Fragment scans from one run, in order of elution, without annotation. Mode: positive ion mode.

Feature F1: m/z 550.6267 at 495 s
| mass/charge | INTENSITY |
| ---: | ---: |
| 107.9378 | 7 |
| 109.0711 | 7 |
| 184.8688 | 16 |
| 194.9135 | 5 |
| 209.0578 | 5 |
| 265.0910 | 5 |
| 298.3358 | 6 |
| 351.9925 | 5 |
| 435.0403 | 4 |
| 550.6280 | 100 |

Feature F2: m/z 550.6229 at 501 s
| mass/charge | INTENSITY |
| ---: | ---: |
| 178.9040 | 4 |
| 184.8669 | 14 |
| 298.3385 | 4 |
| 547.4368 | 4 |
| 548.0514 | 5 |
| 550.6274 | 100 |

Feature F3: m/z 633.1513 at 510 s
| mass/charge | INTENSITY |
| ---: | ---: |
| 117.9338 | 1 |
| 181.0670 | 1 |
| 184.8674 | 2 |
| 299.0477 | 1 |
| 299.1058 | 1 |
| 355.1769 | 1 |
| 357.0613 | 1 |
| 631.4130 | 1 |
| 633.1507 | 100 |

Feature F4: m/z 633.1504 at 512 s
| mass/charge | INTENSITY |
| ---: | ---: |
| 80.9124 | 1 |
| 237.0964 | 1 |
| 267.0999 | 1 |
| 294.8508 | 1 |
| 346.7806 | 1 |
| 356.0604 | 1 |
| 357.0594 | 1 |
| 633.1503 | 100 |

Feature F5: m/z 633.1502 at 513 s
| mass/charge | INTENSITY |
| ---: | ---: |
| 184.8693 | 3 |
| 191.0484 | 1 |
| 224.9567 | 1 |
| 252.8698 | 2 |
| 279.1035 | 1 |
| 283.0405 | 1 |
| 284.8030 | 1 |
| 302.7767 | 2 |
| 409.1744 | 1 |
| 631.4927 | 1 |
| 633.1492 | 100 |

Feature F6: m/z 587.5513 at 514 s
| mass/charge | INTENSITY |
| ---: | ---: |
| 184.8673 | 11 |
| 218.0647 | 3 |
| 229.0508 | 3 |
| 244.8311 | 4 |
| 267.0949 | 3 |
| 284.8014 | 5 |
| 449.2109 | 3 |
| 558.0182 | 6 |
| 586.0436 | 3 |
| 587.5474 | 100 |

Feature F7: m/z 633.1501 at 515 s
| mass/charge | INTENSITY |
| ---: | ---: |
| 137.0319 | 3 |
| 184.8666 | 13 |
| 221.0947 | 2 |
| 238.9643 | 3 |
| 275.0019 | 2 |
| 284.7989 | 4 |
| 346.7802 | 2 |
| 348.7883 | 3 |
| 426.7204 | 2 |
| 430.8320 | 3 |
| 461.3655 | 3 |
| 631.5030 | 2 |
| 633.1501 | 100 |

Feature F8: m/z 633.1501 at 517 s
| mass/charge | INTENSITY |
| ---: | ---: |
| 123.0149 | 3 |
| 131.0584 | 3 |
| 163.8782 | 3 |
| 184.8664 | 6 |
| 216.9048 | 4 |
| 262.9130 | 4 |
| 284.8029 | 5 |
| 319.1268 | 4 |
| 346.7870 | 4 |
| 405.1687 | 3 |
| 630.4482 | 3 |
| 633.1497 | 100 |

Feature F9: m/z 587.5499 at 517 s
| mass/charge | INTENSITY |
| ---: | ---: |
| 111.0523 | 4 |
| 123.0109 | 4 |
| 132.9603 | 3 |
| 142.9931 | 4 |
| 184.8679 | 8 |
| 207.0830 | 6 |
| 226.8611 | 3 |
| 281.1240 | 3 |
| 284.7992 | 6 |
| 346.7816 | 4 |
| 352.8003 | 3 |
| 475.9894 | 4 |
| 558.0060 | 6 |
| 587.5449 | 100 |

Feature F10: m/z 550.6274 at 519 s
| mass/charge | INTENSITY |
| ---: | ---: |
| 109.0703 | 4 |
| 184.8697 | 14 |
| 211.0478 | 3 |
| 242.8280 | 4 |
| 298.3381 | 4 |
| 302.8158 | 3 |
| 307.1101 | 3 |
| 547.4341 | 4 |
| 550.6258 | 100 |

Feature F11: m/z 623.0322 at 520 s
| mass/charge | INTENSITY |
| ---: | ---: |
| 289.9294 | 7 |
| 331.9424 | 8 |
| 351.9498 | 6 |
| 393.9640 | 17 |
| 413.9698 | 12 |
| 415.9671 | 10 |
| 455.9838 | 16 |
| 457.9800 | 5 |
| 475.9899 | 17 |
| 477.9854 | 32 |
| 478.9853 | 4 |
| 540.0038 | 76 |
| 541.0059 | 11 |
| 558.0155 | 26 |
| 623.0318 | 100 |

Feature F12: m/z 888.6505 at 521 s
| mass/charge | INTENSITY |
| ---: | ---: |
| 104.0759 | 49 |
| 124.9775 | 3 |
| 154.9846 | 4 |
| 169.1708 | 3 |
| 184.0529 | 14 |
| 184.8670 | 5 |
| 190.8816 | 3 |
| 284.8017 | 4 |
| 343.1182 | 3 |
| 446.7870 | 3 |
| 448.9377 | 3 |
| 482.3552 | 27 |
| 483.3617 | 16 |
| 510.3916 | 26 |
| 511.3913 | 6 |
| 512.3936 | 3 |
| 544.3116 | 4 |
| 545.3177 | 3 |
| 572.3437 | 4 |
| 605.3732 | 3 |
| 701.6070 | 7 |
| 702.6150 | 5 |
| 870.6302 | 9 |
| 871.6569 | 6 |
| 888.6498 | 100 |

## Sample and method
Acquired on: maXis
Run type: standard
Extract: dichloromethane-methanol (1:1)
Method: C18 reverse phase, ESI positive, maXis
Material: cembrane diterpene reference compounds
Title: Sarcophyton coral samples from Palau
Repository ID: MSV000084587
